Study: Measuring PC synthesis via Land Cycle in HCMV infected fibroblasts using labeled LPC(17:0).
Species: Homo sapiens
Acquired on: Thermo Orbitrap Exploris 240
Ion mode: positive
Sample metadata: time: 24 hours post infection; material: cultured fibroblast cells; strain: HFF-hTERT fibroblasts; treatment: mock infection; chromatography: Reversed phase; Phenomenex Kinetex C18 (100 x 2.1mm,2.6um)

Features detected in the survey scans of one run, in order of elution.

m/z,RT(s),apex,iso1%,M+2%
1278.3540,852,9.1e4,86,-
990.9414,854,7.8e4,55,-
1281.0515,871,1.0e5,95,56
866.8689,873,8.6e4,60,-
787.7307,873,7.4e4,74,-
782.7744,873,6.5e4,47,-
685.6169,884,9.7e4,-,-
1263.1869,886,5.8e4,115,61
1537.4198,898,5.6e4,119,-
1331.2491,913,1.1e5,121,55
1415.3443,913,5.6e4,72,-
1649.9461,913,6.4e4,-,-
675.5535,937,7.9e4,-,-
1399.3133,937,7.8e4,90,70
559.4937,938,5.7e4,-,-
901.7255,977,5.9e4,-,-
586.4526,986,1.3e5,-,-
497.3817,987,9.3e4,-,-
648.5255,995,5.9e4,-,-
381.2977,1002,6.9e4,-,-
660.3531,1013,5.7e4,-,-
209.2012,1017,7.8e4,-,-
417.1439,1018,7.0e4,-,-
448.2694,1020,1.3e5,-,-
467.1651,1023,1.1e5,-,-
471.2141,1024,1.9e5,-,-
610.4102,1024,1.2e5,-,-
600.5199,1025,2.7e5,-,-
550.3525,1025,1.9e5,-,-
712.6450,1025,1.4e5,-,-
527.3197,1025,6.3e4,-,-
382.1708,1026,1.7e5,-,-
442.2282,1027,2.9e5,-,-
620.4941,1027,9.3e4,-,-
405.2103,1032,7.2e4,-,-
658.4102,1032,5.7e4,49,-
453.2248,1036,1.7e5,-,-
419.2621,1036,1.3e5,-,-
489.2247,1037,6.0e5,36,-
727.6637,1037,2.5e5,28,-
542.4262,1037,1.2e5,-,-
810.7546,1038,7.5e4,-,-
443.2309,1038,5.7e4,-,-
381.1674,1038,5.7e5,-,-
628.5511,1038,3.8e5,47,13
285.2981,1038,3.6e5,-,-
656.5825,1038,3.2e5,-,-
427.1727,1038,3.1e5,29,-
483.2717,1038,3.1e5,-,-
754.6921,1038,2.9e5,-,-
450.3578,1038,2.7e5,-,-
398.3630,1038,2.5e5,-,-
764.5744,1038,2.4e5,-,-
562.4103,1038,2.3e5,29,-
684.6137,1038,2.2e5,-,-
520.4359,1038,2.1e5,-,-
466.2587,1038,2.0e5,-,-
782.7234,1038,1.8e5,-,-
672.6046,1038,1.4e5,-,-
981.8669,1038,1.2e5,-,-
601.5232,1038,1.2e5,-,-
934.8787,1038,9.4e4,-,-
380.3525,1038,6.9e4,-,-
713.6484,1038,6.5e4,-,-
751.5623,1038,6.2e4,-,-
445.2695,1038,5.7e4,-,-
484.2691,1039,4.4e5,-,-
393.2907,1039,9.1e4,-,-
469.2196,1040,1.7e5,-,-
683.3191,1041,1.2e5,-,-
366.3731,1041,6.8e4,-,-
423.2139,1043,4.3e5,-,-
424.2175,1051,1.5e5,-,-
665.3085,1051,6.5e4,48,-
494.4113,1055,1.4e5,-,-
420.3448,1055,6.4e4,-,-
395.2260,1056,2.6e5,-,-
725.3662,1056,9.5e4,-,-
531.2717,1058,1.3e5,-,-
685.6164,1058,9.7e4,-,-
488.3007,1059,1.2e5,-,-
536.4002,1059,9.7e4,-,-
573.4402,1063,6.5e4,-,-
502.4103,1068,1.5e5,-,-
517.2195,1068,7.5e4,28,-
437.2729,1069,2.1e5,23,-
457.1364,1069,9.5e4,-,-
684.3225,1070,6.0e4,-,-
377.1961,1075,9.8e4,24,-
520.3632,1077,4.4e5,-,-
548.3582,1077,9.6e4,-,-
740.6765,1077,6.9e4,-,-
484.1555,1077,1.4e5,-,-
700.6354,1077,1.2e5,-,-
674.5051,1077,9.3e4,-,-
212.2009,1077,7.8e4,-,-
602.4474,1077,6.9e4,-,-
702.4001,1077,5.6e4,-,-
526.2023,1078,6.3e4,-,-
616.5418,1078,1.3e5,-,-
359.2048,1079,1.9e5,-,-
506.3114,1079,7.7e4,-,-
478.3164,1080,5.1e5,-,-
568.3632,1080,4.4e5,38,-
460.3058,1080,2.3e5,-,-
521.3667,1080,1.7e5,-,-
574.3163,1080,5.7e4,-,-
209.1172,1080,4.3e5,-,-
404.2069,1080,2.8e5,-,-
485.2727,1080,1.5e5,-,-
251.1642,1080,1.1e5,-,-
662.6081,1080,8.5e4,-,-
506.4204,1080,6.1e4,-,-
409.1622,1081,1.7e5,-,-
431.2428,1087,6.4e4,-,-
419.2432,1090,1.2e5,-,-
470.3687,1092,6.2e4,-,-
521.4394,1093,8.4e4,-,-
436.2694,1095,7.0e5,-,-
422.2174,1095,1.9e5,-,-
479.3198,1095,1.7e5,-,-
657.5856,1095,1.3e5,-,-
503.3561,1095,1.3e5,-,-
572.4884,1095,1.2e5,-,-
274.2740,1095,1.0e5,24,-
399.3664,1095,6.9e4,-,-
335.2792,1095,6.8e4,-,-
464.2643,1101,1.4e5,-,-
358.2013,1103,7.7e5,-,-
502.3527,1103,3.4e5,-,-
528.4107,1103,1.5e5,-,-
660.4893,1103,1.0e5,-,-
514.3950,1103,7.0e4,-,-
532.3633,1104,7.3e4,-,-
506.3476,1115,8.9e4,-,-
478.3891,1125,5.9e5,-,-
464.3733,1125,1.2e5,-,-
451.3613,1125,8.3e4,-,-
454.3740,1129,7.8e4,-,-
551.3557,1129,6.8e4,-,-
484.3844,1130,1.3e5,-,-
461.3093,1133,8.0e4,-,-
630.4788,1139,1.2e5,-,-
396.3321,1140,7.7e4,-,-
481.4251,1143,6.8e4,-,-
572.4369,1146,1.4e5,-,-
410.3477,1146,7.2e4,-,-
488.3371,1148,8.1e4,-,-
442.2947,1148,1.1e5,-,-
414.2701,1157,1.8e5,-,-
472.2174,1157,6.9e4,-,-
358.3681,1162,9.0e4,28,-
441.1888,1163,5.6e4,-,-
516.3320,1176,8.7e4,-,-
279.0933,1179,6.3e4,-,-
619.4908,1186,2.2e5,-,-
768.7076,1188,5.6e4,-,-
225.1962,1191,7.2e4,-,-
718.5314,1194,5.8e4,-,-
257.2668,1206,5.0e5,-,-
563.4285,1206,4.0e5,-,-
440.3583,1206,9.4e4,-,-
357.3184,1210,7.6e4,-,-
420.3192,1211,7.9e4,-,-
558.4221,1214,7.9e4,35,-
413.2663,1222,6.7e5,-,-
210.1206,1222,7.5e4,-,-
592.4629,1223,1.5e5,-,-
564.4318,1231,1.5e5,-,-
214.2165,1243,6.9e4,-,-
554.3477,1244,7.3e4,-,-
479.3925,1245,2.0e5,-,-
750.5587,1250,8.3e4,-,-
363.1568,1259,1.2e5,-,-
535.1525,1262,7.0e4,-,-
616.4632,1271,1.2e5,-,-
474.0711,1273,1.0e5,-,-
507.3655,1276,6.0e4,-,-
349.2949,1288,6.1e4,-,-
285.1539,1289,5.5e4,-,-
441.2975,1295,8.1e4,-,-
535.3969,1301,2.5e5,-,-
513.8426,1302,1.0e5,-,-
454.2281,1305,5.5e4,-,-
704.5155,1307,5.8e4,-,-
295.9566,1310,1.2e5,-,-
310.0086,1310,8.5e4,-,-
435.3217,1310,7.3e4,-,-
476.3067,1310,5.7e4,-,-
564.3591,1312,9.5e4,-,-
520.3334,1312,9.2e4,-,-
415.1519,1312,6.6e4,-,-
445.2334,1313,1.6e5,27,-
608.3851,1313,7.3e4,-,-
397.1414,1314,5.6e4,-,-
497.3818,1315,8.5e4,39,-
472.9021,1315,6.4e4,-,-
488.8726,1315,7.6e4,-,-
579.4023,1315,7.1e4,-,-
760.8226,1316,8.7e4,-,-
